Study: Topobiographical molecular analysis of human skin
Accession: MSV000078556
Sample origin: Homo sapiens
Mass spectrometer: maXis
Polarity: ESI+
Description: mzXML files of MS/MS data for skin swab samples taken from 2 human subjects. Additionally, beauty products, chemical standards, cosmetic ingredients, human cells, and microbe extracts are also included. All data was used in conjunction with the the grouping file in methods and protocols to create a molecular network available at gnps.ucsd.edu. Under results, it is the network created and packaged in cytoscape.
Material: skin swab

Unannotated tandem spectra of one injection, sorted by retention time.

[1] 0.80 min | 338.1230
++++ [over 70%]: 106.0354; 141.0873; 165.0489; 181.0480; 184.0754; 205.0752; 234.0262; 239.2345; 240.2503; 257.2430; 258.0855; 266.0219; 267.0735; 271.9793; 273.9567; 275.0866; 278.0955; 288.0532; 297.0233; 317.0875. +++ [30 to 70%]: 180.0222.

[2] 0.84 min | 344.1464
++++ [over 70%]: 163.0741. +++ [30 to 70%]: 105.0323. ++ [10 to 30%]: 164.0771. + [up to 10%]: 106.0352; 107.0407; 109.0286; 113.0889; 141.0279; 145.0175; 182.0816; 205.0633; 211.0911; 213.0718; 218.0515; 235.0487; 260.2485; 261.0959; 305.0286; 308.1931; 309.1956; 326.0745.

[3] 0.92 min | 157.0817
++++ [over 70%]: 157.0829. ++ [10 to 30%]: 106.9894; 150.0403. + [up to 10%]: 95.0870; 107.9497; 109.0639; 111.0432; 112.0280; 113.0614; 119.0863; 123.0478; 133.0483; 137.0325; 137.0567; 138.0221; 139.0752; 140.0405; 141.0516; 141.0856; 141.9514.

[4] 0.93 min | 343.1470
++++ [over 70%]: 163.0748. +++ [30 to 70%]: 105.0322. ++ [10 to 30%]: 106.0366; 164.0779. + [up to 10%]: 157.0826; 211.0907; 229.0313; 275.1454.

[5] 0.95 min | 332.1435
++++ [over 70%]: 149.0585. +++ [30 to 70%]: 105.0323. ++ [10 to 30%]: 106.0373; 150.0621. + [up to 10%]: 131.9979; 153.0532; 160.0855; 160.9545; 169.0473; 189.0172; 190.0162; 197.1275; 211.9302; 219.0482; 274.0302; 275.0071; 295.1892; 315.1115.

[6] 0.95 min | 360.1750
++++ [over 70%]: 163.0745. +++ [30 to 70%]: 105.0333. ++ [10 to 30%]: 164.0778. + [up to 10%]: 157.0801.

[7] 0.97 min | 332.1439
++++ [over 70%]: 149.0582. ++ [10 to 30%]: 105.0330; 150.0617. + [up to 10%]: 106.0347; 157.0813; 175.0079; 191.0591; 199.0321; 261.0643; 263.0243; 293.2150; 295.1997.

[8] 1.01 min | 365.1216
++++ [over 70%]: 167.0600; 200.0892; 204.9669; 220.9769; 223.0981; 239.0376; 244.0400; 246.0598; 256.0866; 291.1420; 292.9665. +++ [30 to 70%]: 142.0903; 157.0814; 178.9939; 181.0880; 183.0544; 197.0076; 221.0331; 239.0837; 243.1060; 267.2619; 276.1063; 303.0739; 307.9564; 326.0141; 326.0930; 347.1227; 349.1778.

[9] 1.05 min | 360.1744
++++ [over 70%]: 163.0743. +++ [30 to 70%]: 105.0330. ++ [10 to 30%]: 164.0768.

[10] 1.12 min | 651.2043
++++ [over 70%]: 337.1039. ++ [10 to 30%]: 338.1056; 339.1100. + [up to 10%]: 180.0702; 286.9912; 307.0883; 309.1019; 336.3617; 338.1654; 365.1348; 401.8817; 422.1590; 435.0749; 452.5141; 526.0765; 528.5784; 539.6285; 565.9720; 602.0894; 628.0382.

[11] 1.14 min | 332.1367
++++ [over 70%]: 149.0586. ++ [10 to 30%]: 105.0324; 150.0609. + [up to 10%]: 190.0547; 240.0192.

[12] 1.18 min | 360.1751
++++ [over 70%]: 163.0738. +++ [30 to 70%]: 105.0328. ++ [10 to 30%]: 164.0772. + [up to 10%]: 106.0387; 153.0950; 157.0911; 165.0756; 170.9886; 181.0692; 183.0624; 195.0923; 203.0698; 205.0323; 225.1099; 228.9653; 253.0413; 260.0148; 281.9891; 282.0746; 297.0641; 297.0916; 300.0562; 311.0551; 312.0553; 317.1437; 320.3988; 329.0291; 343.1519.

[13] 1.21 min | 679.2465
++++ [over 70%]: 365.1351. +++ [30 to 70%]: 337.1020; 366.1333. ++ [10 to 30%]: 338.1050. + [up to 10%]: 105.0315; 125.0986; 153.0433; 167.0701; 169.0288; 212.0720; 238.9974; 313.1061; 339.1068; 348.1046; 369.1073; 376.0181; 380.9768; 393.1567; 397.0889; 399.0842; 406.1291; 413.0497; 445.9316; 453.0255; 461.1141; 476.0604; 592.9860.

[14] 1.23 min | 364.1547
++++ [over 70%]: 167.0688. ++ [10 to 30%]: 97.0639; 97.9592; 105.0330; 106.0418; 124.0468; 134.0387; 135.0788; 141.0022; 145.0657; 152.0367; 162.0865; 163.0752; 163.0955; 164.0774; 165.0771; 168.0816; 180.0861; 186.0116; 186.0740; 215.0208; 228.0577; 235.0521; 237.1141; 286.0487; 303.0872; 308.9968. + [up to 10%]: 233.0764.

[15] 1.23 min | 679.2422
++++ [over 70%]: 365.1347. +++ [30 to 70%]: 337.1014; 366.1368. ++ [10 to 30%]: 167.0690; 338.1082; 369.1155. + [up to 10%]: 152.0440; 300.9800; 332.9717; 333.0697; 339.1384; 341.9634; 351.2240; 361.0614; 365.0883; 367.1179; 459.0588; 463.1017; 468.9688; 514.3859; 523.1617; 532.0805; 553.1422.

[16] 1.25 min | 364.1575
++++ [over 70%]: 167.0706. +++ [30 to 70%]: 105.0345. ++ [10 to 30%]: 123.0447; 124.0757; 132.1169; 163.0743; 164.0798; 181.0828; 187.0654; 219.0485; 233.0813; 243.0954; 273.0821; 280.9974; 300.9768; 302.9859; 314.0502.

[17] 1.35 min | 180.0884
++++ [over 70%]: 143.1055; 171.0821. +++ [30 to 70%]: 144.1098; 180.0902. ++ [10 to 30%]: 107.0861; 125.0943; 141.9614; 145.0154; 149.0339; 151.0674; 159.0425; 163.9370; 164.0796. + [up to 10%]: 95.0433; 97.9670; 109.0391; 118.0419; 127.0116; 129.0226; 141.0683; 155.0372; 155.0644; 162.0815; 163.1285; 172.0823; 173.0437; 173.0800; 176.2250.

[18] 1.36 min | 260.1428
++++ [over 70%]: 180.0901. ++ [10 to 30%]: 143.1044; 171.0845; 199.0637; 243.0304. + [up to 10%]: 107.0837; 112.9644; 125.0920; 127.0497; 129.0587; 141.0164; 144.0584; 145.1088; 149.0946; 162.0748; 172.0953; 179.0391; 180.0540; 181.0542; 181.0986; 189.9888; 201.0492; 203.0925; 225.1099; 238.1223; 242.0202; 249.0910; 258.2497.

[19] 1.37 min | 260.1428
++++ [over 70%]: 180.0884. ++ [10 to 30%]: 143.1048; 144.0593; 171.0847; 217.0723; 243.0283. + [up to 10%]: 118.0454; 125.0954; 135.0534; 136.9104; 141.0211; 153.0926; 155.0372; 162.0778; 167.0368; 180.0541; 181.0570; 181.0992; 182.0510; 182.0900; 187.0979; 199.0651; 214.0298; 216.0338; 219.1925; 231.0603; 238.1653; 251.1632.

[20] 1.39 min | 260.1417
++++ [over 70%]: 180.0888. +++ [30 to 70%]: 143.1076; 243.0317. ++ [10 to 30%]: 109.0433; 125.0962; 144.9982; 151.0625; 157.0139; 162.0789; 171.0838; 171.1239; 173.0826; 181.0497; 181.0826; 182.0846; 188.0563; 196.0209; 214.9305; 217.0831; 223.1188; 225.1470; 240.1268; 242.0200; 243.1515; 245.1032; 258.2503. + [up to 10%]: 171.0641; 188.0808.

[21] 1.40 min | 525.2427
++++ [over 70%]: 365.1331. ++ [10 to 30%]: 337.1020; 366.1376. + [up to 10%]: 183.1010; 213.1098; 223.0386; 271.0453; 275.0731; 293.0957; 345.0993; 348.0826; 357.6581; 366.2897; 412.1372; 420.1105; 449.9123.

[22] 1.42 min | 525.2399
++++ [over 70%]: 365.1337. ++ [10 to 30%]: 337.1017; 338.1065; 366.1348. + [up to 10%]: 105.0325; 108.8710; 181.0852; 203.0471; 219.0599; 219.9878; 233.9316; 243.0222; 278.0387; 330.1334; 332.9172; 339.0504; 365.0806; 367.1367; 369.1107; 381.1903; 385.0740; 415.0523; 443.1022.

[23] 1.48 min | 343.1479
++++ [over 70%]: 163.0754. +++ [30 to 70%]: 105.0327. ++ [10 to 30%]: 164.0768; 183.0972. + [up to 10%]: 106.0350; 135.0465; 164.1230; 175.0237; 199.0949; 205.0837; 239.0468; 248.0881; 253.1206; 262.0901; 266.1451; 273.0064; 284.1321; 293.0789; 311.0133; 341.1609.

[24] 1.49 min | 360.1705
++++ [over 70%]: 163.0744. +++ [30 to 70%]: 105.0323. ++ [10 to 30%]: 164.0763. + [up to 10%]: 106.0374; 107.0368; 149.0613; 169.0497; 183.0948; 230.0649; 313.2085; 340.1425; 343.1613.

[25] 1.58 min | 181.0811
++++ [over 70%]: 181.0842. ++ [10 to 30%]: 97.9681; 119.0365; 123.0439; 130.0249. + [up to 10%]: 97.0620; 100.9310; 105.0366; 113.9594; 121.1018; 123.0788; 131.9712; 139.9630; 141.9580; 143.9901; 147.0455; 149.0606; 155.0372; 163.0676; 163.1082; 165.0949; 179.0680.

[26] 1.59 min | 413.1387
++++ [over 70%]: 413.1406. ++ [10 to 30%]: 255.1171; 329.1024. + [up to 10%]: 106.0394; 150.0562; 155.0149; 155.0718; 159.1027; 163.0747; 175.1078; 180.0034; 181.0398; 181.0826; 201.0239; 203.0614; 205.0466; 219.0571; 232.0291; 239.1369; 253.0994; 257.0356; 262.1157; 263.1241; 277.0916; 304.1235; 355.2596; 363.2521; 400.0263.

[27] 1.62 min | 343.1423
++++ [over 70%]: 163.0734. +++ [30 to 70%]: 105.0326. ++ [10 to 30%]: 164.0798; 183.0979. + [up to 10%]: 106.0363; 117.0128; 135.0396; 140.0666; 155.0348; 165.0785; 178.0748; 181.0842; 195.0980; 200.0077; 201.0945; 228.9895; 250.9648; 251.0971; 265.1146; 268.0198; 276.9428; 281.1506; 285.0611; 301.1425; 341.1476.

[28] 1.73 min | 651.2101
++++ [over 70%]: 337.1032. +++ [30 to 70%]: 338.1068. ++ [10 to 30%]: 365.1320. + [up to 10%]: 149.0532; 261.1122; 309.1644; 339.1079; 341.1622; 354.1136; 362.1235; 366.1374; 370.0586; 379.0893; 486.5545; 494.0162; 551.5298.

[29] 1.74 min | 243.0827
++++ [over 70%]: 155.0696. +++ [30 to 70%]: 140.0467; 181.0469; 193.0477; 243.0834. ++ [10 to 30%]: 109.0578; 125.0217; 156.0723; 165.0552; 179.0677; 180.0424; 183.0951; 194.0530; 195.0659; 197.0807; 207.0653; 225.0731. + [up to 10%]: 123.0098; 125.0939; 128.0578; 146.0202; 147.0479; 159.0333; 165.0006; 178.0747; 183.0651; 189.1183; 226.0780.

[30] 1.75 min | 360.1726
++++ [over 70%]: 163.0741. +++ [30 to 70%]: 105.0323. ++ [10 to 30%]: 164.0780. + [up to 10%]: 83.9153; 137.0593; 143.1159; 153.0212; 156.8894; 181.0423; 197.8875; 226.0535; 233.9895; 300.1286; 313.0992.

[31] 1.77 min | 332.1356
++++ [over 70%]: 149.0593. +++ [30 to 70%]: 105.0332; 150.0640. + [up to 10%]: 106.0383; 123.0436; 133.0622; 144.9963; 149.0242; 151.0357; 151.0577; 167.0291; 187.0136; 195.0452; 244.0586; 257.1312; 287.0820; 315.1149; 332.1380.

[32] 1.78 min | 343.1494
++++ [over 70%]: 163.0740. +++ [30 to 70%]: 105.0332. ++ [10 to 30%]: 164.0745. + [up to 10%]: 92.1086; 97.0639; 126.9645; 168.0532; 178.9973; 189.9888; 197.1192; 213.0460; 228.0397; 233.0568; 235.1466; 237.0436; 263.0097; 281.0271; 298.1171; 311.2270; 341.1640.

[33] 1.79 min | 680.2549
++++ [over 70%]: 337.1037; 365.1358. +++ [30 to 70%]: 366.1365. + [up to 10%]: 112.9876; 145.0968; 219.0158; 266.0832; 303.0876; 313.9265; 321.1252; 338.1071; 339.1077; 341.1293; 359.0054; 364.7807; 367.1420; 395.2332; 407.0473; 420.9749; 427.2762; 435.0952; 439.1048; 491.1130; 495.0378; 514.0251; 519.5164.

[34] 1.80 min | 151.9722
++++ [over 70%]: 149.9759. +++ [30 to 70%]: 151.9731. ++ [10 to 30%]: 133.0562; 150.0604. + [up to 10%]: 95.0475; 104.9347; 105.0346; 119.9973; 128.0174; 135.1019; 139.0449; 150.0161.

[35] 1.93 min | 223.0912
++++ [over 70%]: 223.0934. + [up to 10%]: 97.9671; 105.0337; 111.1021; 117.0688; 121.0603; 123.0746; 139.9632; 141.0533; 141.9599; 143.0352; 143.9998; 147.0794; 148.0938; 151.0725; 155.0646; 155.1116; 159.0761; 169.0601; 171.0773; 175.0764; 177.0100; 179.0518; 180.0703; 181.0480; 183.0303; 205.0845; 207.0986.

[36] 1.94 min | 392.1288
++++ [over 70%]: 303.0849. ++ [10 to 30%]: 123.0448; 147.0457; 151.0396; 304.0887. + [up to 10%]: 109.0995; 111.0393; 115.0567; 124.0470; 135.0419; 139.0475; 143.9783; 152.0425; 165.0183; 168.9231; 183.1004; 213.0462; 223.0913; 225.0684; 274.0950; 275.0899; 285.1721; 293.0824; 301.0587; 305.0874; 306.0859; 362.1203; 374.0897.

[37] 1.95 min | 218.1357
++++ [over 70%]: 183.1006. ++ [10 to 30%]: 125.0582; 155.1066; 165.0913; 167.1061; 184.1057. + [up to 10%]: 95.0465; 95.0860; 99.0415; 100.0482; 105.0652; 109.1036; 110.0648; 115.0746; 117.0795; 119.0855; 123.0326; 127.0733; 128.0782; 141.0542; 141.0865; 142.0927; 166.0926; 181.1202; 191.0867; 199.0977; 201.1127; 203.0785.

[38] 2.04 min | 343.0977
++++ [over 70%]: 163.0740. +++ [30 to 70%]: 105.0328; 181.0479. + [up to 10%]: 106.0341; 121.0647; 121.1027; 123.0437; 145.0521; 155.0657; 157.0739; 163.0373; 164.0796; 165.0830; 171.0617; 178.0405; 182.0495; 183.0356; 203.0305; 208.0957; 234.9884; 254.0674; 256.0805; 325.0941; 326.0863.

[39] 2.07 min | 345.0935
++++ [over 70%]: 163.0728. +++ [30 to 70%]: 105.0325. ++ [10 to 30%]: 165.0544; 193.0473; 327.0887; 345.0929. + [up to 10%]: 97.0268; 106.0356; 107.0471; 109.0268; 123.0411; 131.0473; 147.0385; 151.0334; 161.0557; 163.1033; 165.0784; 180.9972; 207.0559; 223.0574; 236.0924; 247.0747; 275.0075; 281.1197; 299.0554; 299.0884; 317.0974; 343.1555.

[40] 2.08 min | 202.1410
++++ [over 70%]: 156.1372. ++ [10 to 30%]: 111.0769; 139.0720; 157.1385; 167.0694; 170.0578; 202.1408. + [up to 10%]: 91.0545; 92.0590; 115.9784; 119.0864; 121.0602; 123.0435; 137.0523; 137.0988; 138.1273; 139.0354; 147.0262; 151.0405; 154.0337; 155.0619; 158.9614; 161.0100; 169.0858; 173.1271; 183.1404; 186.1526; 194.0994.

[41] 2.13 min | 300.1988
++++ [over 70%]: 137.0591. ++ [10 to 30%]: 122.0349; 257.2448; 273.1135. + [up to 10%]: 97.0267; 101.0589; 115.0511; 121.0646; 121.1018; 151.1237; 152.0586; 153.0717; 160.0780; 163.0778; 169.0660; 170.0733; 171.0979; 181.0501; 181.0657; 184.0456; 213.0834; 219.0130; 219.2160; 223.0297; 277.0287; 282.0303; 283.1722; 284.1811.

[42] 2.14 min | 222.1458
++++ [over 70%]: 222.1486. ++ [10 to 30%]: 93.0559; 136.1113. + [up to 10%]: 99.0761; 106.0394; 110.0233; 121.0165; 123.0723; 137.0593; 137.1157; 138.0363; 145.0226; 147.0431; 150.9819; 151.0723; 153.0188; 154.0214; 160.1158; 168.0894; 178.9726; 183.0382; 183.0624; 189.0419; 193.0843; 200.0413; 204.0627; 207.1129; 215.0181.

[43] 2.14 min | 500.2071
++++ [over 70%]: 137.0590. ++ [10 to 30%]: 138.0625; 181.0635; 303.1223. + [up to 10%]: 107.0491; 122.0366; 139.0378; 198.0191; 198.0806; 227.0278; 273.1065; 285.1099; 304.1227; 326.0463; 343.1189.

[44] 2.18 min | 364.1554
++++ [over 70%]: 185.0805. +++ [30 to 70%]: 153.0533. ++ [10 to 30%]: 124.0513; 125.0588; 145.0537; 154.0622; 155.0332; 164.0770; 171.0979; 181.0497; 185.1314; 243.0963; 247.1744; 251.0276; 268.0685; 291.0842; 292.1027; 326.0858; 345.0956. + [up to 10%]: 95.0500; 108.0160; 111.0413; 125.0942; 139.0380; 155.0594; 225.0354; 237.0783; 362.2145.

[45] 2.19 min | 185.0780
++++ [over 70%]: 153.0536; 185.0800. +++ [30 to 70%]: 154.0599. ++ [10 to 30%]: 125.0582; 141.0902. + [up to 10%]: 93.0691; 111.0402; 123.0413; 123.0784; 125.0966; 126.0642; 139.0366; 149.0618; 155.0314; 155.0671; 159.9698; 165.0897; 167.1054; 170.0560; 183.1005; 183.1398.

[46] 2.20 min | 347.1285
++++ [over 70%]: 185.0805. ++ [10 to 30%]: 125.0598; 139.0370; 153.0530; 154.0592; 186.0835. + [up to 10%]: 95.0120; 110.0350; 126.0649; 127.0391; 140.0405; 170.0562; 251.0910.

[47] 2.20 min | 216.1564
++++ [over 70%]: 198.1479. +++ [30 to 70%]: 199.1486; 216.1581. ++ [10 to 30%]: 130.1224; 181.0830; 199.0930. + [up to 10%]: 93.0691; 95.0881; 105.0326; 119.0866; 125.0577; 126.0925; 130.1430; 137.0970; 143.0685; 145.1042; 156.1111; 159.0034; 165.0899; 168.0535; 177.0179; 180.0383; 181.1423; 182.0875; 183.1010; 198.1844; 200.1577; 214.0806.

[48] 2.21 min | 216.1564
++++ [over 70%]: 181.0848. +++ [30 to 70%]: 198.1484. ++ [10 to 30%]: 95.0491; 99.0405; 139.0760; 163.0726; 199.0949; 199.1492; 216.1577. + [up to 10%]: 100.0708; 107.9293; 110.0797; 113.0976; 123.0436; 136.0791; 140.0572; 149.0461; 151.0741; 155.1016; 166.0542; 168.0276; 168.0678; 168.0920; 169.0769; 170.1163; 200.0976; 209.9841; 214.1473.

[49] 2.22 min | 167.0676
++++ [over 70%]: 167.0696. ++ [10 to 30%]: 105.0329; 123.0797; 151.0750. + [up to 10%]: 95.0821; 103.0573; 105.0679; 106.0364; 107.0121; 108.0553; 117.0902; 125.0589; 131.1041; 132.0276; 133.0506; 136.0255; 137.0337; 139.9748; 141.0589; 146.0371; 149.0777; 151.0343; 152.0412; 156.9866.

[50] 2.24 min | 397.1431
++++ [over 70%]: 209.0772. ++ [10 to 30%]: 210.0798; 345.1314. + [up to 10%]: 107.0470; 167.0692; 211.0827; 260.0565; 333.1294; 346.1354; 363.1346.

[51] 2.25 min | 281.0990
++++ [over 70%]: 263.0894. +++ [30 to 70%]: 221.0794. ++ [10 to 30%]: 127.0362; 147.0408; 149.0222; 153.0555; 185.0829; 195.1009; 197.0774; 208.0708; 209.0742; 223.0947; 232.0648; 235.0920; 250.0792; 264.0860; 281.0993. + [up to 10%]: 157.0638; 176.0466; 181.0836; 184.0834; 187.0791; 194.0563; 217.0858; 219.0984; 223.0537; 236.0910; 245.1314.
